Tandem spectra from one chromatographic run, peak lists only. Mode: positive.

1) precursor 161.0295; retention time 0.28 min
#m/z|相対強度
84.9598|1.00
97.9914|0.07
100.0243|0.05
102.9703|0.11
103.0240|0.09
116.0019|0.08
118.0349|0.14
119.0359|0.04
120.0325|0.03
121.0346|0.03
128.0192|0.08
129.0204|0.03
133.0346|0.53
134.0125|0.04
134.0356|0.04
136.0455|0.06
143.9968|0.09
146.0298|0.16
147.0311|0.07
148.0270|0.04
151.0452|0.13
161.0296|0.38

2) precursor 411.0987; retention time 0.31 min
#m/z|相対強度
143.0190|0.25
147.0138|0.06
155.0190|0.11
161.0296|0.16
167.0190|0.09
173.0296|0.08
185.0296|0.26
189.0245|0.08
203.0402|0.08
217.0685|0.24
227.0403|0.25
231.0350|0.07
232.9282|0.09
245.0506|1.00
246.0528|0.11
249.0458|0.07
263.0608|0.13
275.0610|0.05
291.0557|0.12
305.0714|0.17
365.0256|0.06
411.0988|0.06

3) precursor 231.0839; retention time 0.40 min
#m/z|相対強度
56.9652|0.07
70.0654|0.01
84.9599|0.29
86.0964|0.07
100.9911|0.05
102.9704|0.06
119.0015|0.01
120.9807|0.01
161.0118|0.02
173.0298|0.01
179.0228|0.09
189.0075|0.04
190.9511|0.02
192.9106|0.08
198.0390|0.04
199.0589|0.02
207.0175|0.04
207.9675|0.02
208.9552|0.18
210.9210|0.05
226.9660|0.04
231.0841|1.00

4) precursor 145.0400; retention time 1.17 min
#m/z|相対強度
56.9653|0.04
84.9598|1.00
85.0286|0.03
85.9631|0.03
97.0078|0.06
99.0441|0.05
100.1123|0.03
102.9703|0.26
120.9809|0.10
121.9663|0.04
122.0193|0.69

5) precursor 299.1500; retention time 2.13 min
#m/z|相対強度
57.0703|0.42
67.0546|0.41
80.0496|0.67
83.0495|0.47
87.0441|0.97
89.0598|0.83
95.0855|1.00
109.0648|0.41
109.1018|0.59
131.0857|0.52
133.0857|0.75
136.0046|0.42
151.1481|0.45
161.0963|0.41
281.0934|0.49
281.1334|1.00

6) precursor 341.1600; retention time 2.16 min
#m/z|相対強度
69.0451|0.04
70.0653|0.06
89.0597|0.05
99.0442|0.07
101.9230|0.03
109.0647|0.04
161.9819|0.04
245.0688|0.05
323.1420|0.06
324.1554|0.04
341.1565|1.00

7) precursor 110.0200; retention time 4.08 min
#m/z|相対強度
67.0546|0.03
72.9374|0.03
77.9989|0.07
86.0065|0.03
87.0041|1.00
88.0042|0.04
90.9478|0.02
96.0093|0.11
97.0096|0.03

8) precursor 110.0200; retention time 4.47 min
#m/z|相対強度
72.9374|0.02
77.9990|0.09
86.0065|0.04
87.0042|1.00
88.0042|0.05
90.9477|0.03
96.0094|0.10
97.0095|0.03

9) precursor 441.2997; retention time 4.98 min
#m/z|相対強度
57.0704|0.25
59.0610|0.10
69.0702|1.00
81.0700|0.36
83.0857|0.41
93.0702|0.19
95.0856|0.31
101.0710|0.24
107.0855|0.27
109.1014|0.35
121.1013|0.20
123.1169|0.31
133.1015|0.18
142.9485|0.22
145.1013|0.16
147.1168|0.10
157.1017|0.16
163.1483|0.17
269.1527|0.18
363.2672|0.15
395.2953|0.19
423.2893|0.20

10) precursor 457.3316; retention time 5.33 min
#m/z|相対強度
69.0702|0.88
81.0700|0.34
83.0855|0.47
93.0699|0.13
95.0856|0.49
105.0701|0.13
107.0854|0.26
109.0649|0.15
109.1013|0.28
119.0493|0.27
119.0856|0.14
121.1012|0.14
123.0801|0.49
123.1168|0.15
133.1013|0.25
135.1169|0.15
147.1173|0.16
315.2329|0.13
407.2953|1.00
421.3102|0.13
439.3196|0.29
457.3262|0.66

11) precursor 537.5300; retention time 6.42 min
#m/z|相対強度
281.2949|0.27
282.2784|1.00
283.2810|0.11
299.3052|0.21
537.5344|0.07

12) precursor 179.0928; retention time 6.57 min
#m/z|相対強度
57.9353|0.04
98.9613|0.08
116.9720|1.00
117.9804|0.04
125.9723|0.03
139.9879|0.64
140.9960|0.11
148.9619|0.03
164.0819|0.08

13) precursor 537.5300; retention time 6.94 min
#m/z|相対強度
281.2949|0.32
282.2785|1.00
283.2829|0.07
299.3053|0.20
537.5367|0.03

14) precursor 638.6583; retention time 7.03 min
#m/z|相対強度
69.9689|0.03
263.2185|0.03
309.3264|0.37
310.3097|1.00
311.3129|0.04
327.3368|0.28
485.9000|0.03
558.7995|0.03
582.0601|0.04
593.5966|0.17
603.6359|0.03

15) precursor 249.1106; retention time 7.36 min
#m/z|相対強度
64.9779|0.03
81.0699|0.03
92.8929|0.02
124.0870|0.37
162.0428|1.00
166.0977|0.03
190.0979|0.15
207.1244|0.06

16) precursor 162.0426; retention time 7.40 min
#m/z|相対強度
90.9765|0.08
121.0161|0.84
121.0754|0.03
122.0000|0.03
122.0711|0.06
122.0838|0.07
139.0267|0.96
140.0816|0.03
145.0768|0.03
162.0428|1.00

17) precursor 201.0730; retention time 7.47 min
#m/z|相対強度
90.9494|0.08
101.0596|0.08
128.1437|0.45
159.0925|0.09
160.0875|0.12
161.0941|0.08
201.0732|1.00

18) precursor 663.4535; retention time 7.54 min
#m/z|相対強度
54.9455|0.06
57.0706|0.29
75.0682|0.05
90.9768|0.07
154.0311|0.05
198.0098|0.05
301.8115|0.06
327.0793|0.31
383.1413|0.61
439.2032|0.78
492.2428|0.06
495.2655|1.00
496.2722|0.07
551.3295|0.44
607.3931|0.25

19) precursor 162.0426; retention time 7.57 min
#m/z|相対強度
90.9767|0.13
94.0651|0.02
95.0603|0.02
98.0000|0.03
121.0163|0.76
121.0762|0.05
122.0005|0.03
122.0715|0.11
122.0837|0.07
139.0268|1.00
140.0817|0.02
145.0758|0.03
146.0713|0.02
162.0428|0.98

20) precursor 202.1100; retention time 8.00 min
#m/z|相対強度
107.0599|0.57
135.1376|0.58
144.0807|0.71
161.1073|0.79
162.0431|0.83
186.1029|1.00
186.1520|0.59

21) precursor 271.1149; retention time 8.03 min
#m/z|相対強度
57.9041|0.02
64.9777|0.04
83.0442|0.02
90.9762|0.03
95.9737|0.03
135.0030|0.13
162.9984|0.10
183.8582|0.03
184.8890|0.04
186.9105|0.03
225.1100|0.04
230.1405|0.04
243.1241|0.02
249.8004|0.03
271.1151|1.00

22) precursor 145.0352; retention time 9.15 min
#m/z|相対強度
56.9653|0.04
84.9598|1.00
85.0285|0.03
85.9633|0.02
97.0076|0.05
99.0442|0.04
100.1120|0.02
102.9703|0.25
116.9720|0.02
118.9673|0.03
120.9809|0.12
121.9662|0.14
122.0193|0.67

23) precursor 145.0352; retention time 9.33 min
#m/z|相対強度
56.9652|0.04
84.9598|1.00
85.0285|0.03
85.9631|0.02
97.0077|0.05
99.0441|0.04
100.1121|0.02
102.9703|0.24
118.9675|0.03
120.9808|0.12
121.9661|0.11
122.0192|0.75

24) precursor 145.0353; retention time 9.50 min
#m/z|相対強度
56.9652|0.03
84.9599|1.00
85.0286|0.02
85.9632|0.02
97.0078|0.05
99.0441|0.04
100.1121|0.02
102.9703|0.25
120.9809|0.10
121.9663|0.08
122.0193|0.59

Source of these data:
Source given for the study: environmental samples
MS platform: Q Exactive
Preparation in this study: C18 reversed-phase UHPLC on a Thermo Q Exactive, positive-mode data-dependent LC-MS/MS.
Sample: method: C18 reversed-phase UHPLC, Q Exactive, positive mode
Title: EMP 500 Metabolomics
Keywords: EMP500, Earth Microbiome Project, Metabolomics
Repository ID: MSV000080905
